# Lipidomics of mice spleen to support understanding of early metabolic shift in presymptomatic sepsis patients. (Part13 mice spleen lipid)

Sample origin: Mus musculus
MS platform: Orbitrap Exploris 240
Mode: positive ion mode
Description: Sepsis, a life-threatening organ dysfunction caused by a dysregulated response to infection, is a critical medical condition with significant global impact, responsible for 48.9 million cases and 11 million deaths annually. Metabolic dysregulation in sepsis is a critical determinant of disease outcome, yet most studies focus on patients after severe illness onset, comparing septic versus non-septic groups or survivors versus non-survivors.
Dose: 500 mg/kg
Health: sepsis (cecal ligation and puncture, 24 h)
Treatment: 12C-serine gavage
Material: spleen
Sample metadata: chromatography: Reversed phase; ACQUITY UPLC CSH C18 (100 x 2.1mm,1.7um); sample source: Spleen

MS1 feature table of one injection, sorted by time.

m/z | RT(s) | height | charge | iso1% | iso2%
475.003 | 394 | 6.2e5 | 1 | 35 | 33
769.140 | 394 | 5.1e5 | 1 | 55 | 65
612.164 | 394 | 4.5e5 | 1 | 42 | 36
670.240 | 394 | 3.2e5 | - | - | -
774.252 | 394 | 2.2e5 | - | - | -
651.145 | 395 | 1.8e6 | 1 | 53 | 46
655.195 | 395 | 5.0e5 | - | - | -
727.234 | 395 | 2.7e5 | - | - | -
871.570 | 396 | 7.5e5 | 1 | 68 | -
376.395 | 396 | 5.6e5 | - | - | -
528.410 | 396 | 2.6e5 | - | - | -
459.362 | 396 | 2.3e5 | - | - | -
611.539 | 396 | 2.1e5 | - | - | -
792.577 | 396 | 7.9e5 | 1 | 78 | -
775.548 | 396 | 4.6e5 | 1 | 48 | -
684.204 | 396 | 3.4e5 | - | - | -
814.538 | 397 | 1.1e6 | 1 | 56 | -
970.258 | 397 | 3.5e5 | 1 | 56 | -
776.520 | 397 | 3.2e5 | - | - | -
569.541 | 397 | 3.1e5 | - | - | -
912.197 | 398 | 1.9e6 | 1 | 76 | 66
798.528 | 398 | 1.8e6 | 1 | 45 | 15
738.507 | 398 | 1.3e6 | 1 | 53 | -
812.545 | 398 | 8.8e5 | 1 | 57 | -
786.530 | 398 | 5.3e5 | - | - | -
741.560 | 398 | 4.5e5 | - | - | -
897.585 | 398 | 2.9e5 | 1 | 57 | -
954.244 | 398 | 2.8e5 | 1 | 72 | 59
914.612 | 398 | 2.5e5 | - | - | -
797.531 | 398 | 2.4e5 | - | - | -
228.105 | 398 | 2.2e5 | - | - | -
768.550 | 398 | 5.2e5 | 1 | 66 | -
778.537 | 398 | 3.3e5 | - | - | -
780.511 | 398 | 3.2e5 | - | - | -
339.289 | 398 | 2.8e5 | - | - | -
338.342 | 398 | 2.7e5 | - | - | -
706.538 | 399 | 1.1e6 | 1 | 41 | 13
746.513 | 399 | 7.1e5 | 1 | 51 | -
842.590 | 399 | 5.5e5 | 1 | 52 | -
718.579 | 399 | 3.1e5 | 1 | 46 | -
440.331 | 399 | 2.5e5 | - | - | -
690.543 | 399 | 2.4e5 | - | - | -
401.738 | 399 | 2.3e5 | 2 | 69 | -
777.524 | 399 | 2.3e5 | - | - | -
752.520 | 400 | 4.3e5 | - | - | -
836.544 | 400 | 3.5e5 | - | - | -
422.762 | 400 | 3.1e5 | - | - | -
502.293 | 400 | 2.7e5 | - | - | -
232.928 | 400 | 2.2e5 | - | - | -
718.537 | 400 | 8.0e5 | 1 | 50 | -
659.491 | 400 | 7.4e5 | 2 | 88 | -
785.579 | 400 | 4.7e5 | - | - | -
214.918 | 400 | 3.6e5 | - | - | -
858.601 | 401 | 2.0e6 | 1 | 57 | 18
714.506 | 401 | 1.2e6 | 1 | 48 | 19
391.778 | 401 | 3.7e5 | - | - | -
753.524 | 401 | 3.5e5 | - | - | -
282.905 | 401 | 2.9e5 | - | - | -
986.217 | 401 | 2.8e5 | - | - | -
716.559 | 401 | 1.7e6 | 1 | 44 | -
331.248 | 401 | 4.4e5 | - | - | -
806.470 | 401 | 4.0e5 | - | - | -
770.531 | 401 | 3.5e5 | 1 | 45 | -
526.431 | 401 | 3.3e5 | - | - | -
742.040 | 401 | 3.1e5 | - | - | -
439.997 | 401 | 3.1e5 | - | - | -
820.587 | 401 | 2.4e5 | - | - | -
909.548 | 401 | 2.2e5 | - | - | -
904.591 | 402 | 1.5e6 | 1 | 55 | 19
780.554 | 402 | 1.2e6 | 1 | 48 | -
696.497 | 402 | 9.3e5 | 1 | 54 | -
730.029 | 402 | 6.0e5 | 1 | 56 | -
824.543 | 402 | 5.1e5 | 1 | 60 | -
798.566 | 402 | 3.0e5 | - | - | -
368.425 | 402 | 2.3e5 | - | - | -
715.061 | 402 | 2.3e5 | 2 | 116 | -
722.548 | 403 | 2.6e6 | 2 | 93 | -
704.659 | 403 | 9.9e5 | - | - | -
1001.269 | 403 | 5.9e5 | 1 | 89 | 52
1081.815 | 403 | 3.7e5 | 2 | 121 | -
1067.340 | 403 | 3.4e5 | - | - | -
988.215 | 403 | 2.9e5 | - | - | -
987.219 | 403 | 2.4e5 | - | - | -
484.385 | 403 | 2.4e5 | - | - | -
627.534 | 403 | 2.1e5 | - | - | -
1000.270 | 403 | 5.1e5 | - | - | -
1074.335 | 403 | 4.5e5 | - | - | -
887.564 | 403 | 3.8e5 | 1 | 59 | -
793.545 | 404 | 3.4e5 | - | - | -
413.241 | 404 | 2.7e5 | - | - | -
782.076 | 404 | 2.5e5 | - | - | -
1406.143 | 405 | 1.9e6 | 1 | 87 | 58
787.527 | 405 | 1.1e6 | 1 | 42 | -
203.086 | 405 | 6.6e5 | - | - | -
813.534 | 405 | 4.6e5 | - | - | -
779.232 | 405 | 3.9e5 | - | - | -
236.168 | 405 | 3.4e5 | - | - | -
928.591 | 405 | 2.1e6 | 1 | 69 | 19
841.526 | 405 | 5.5e5 | 1 | 53 | -
802.491 | 405 | 4.3e5 | 1 | 72 | -
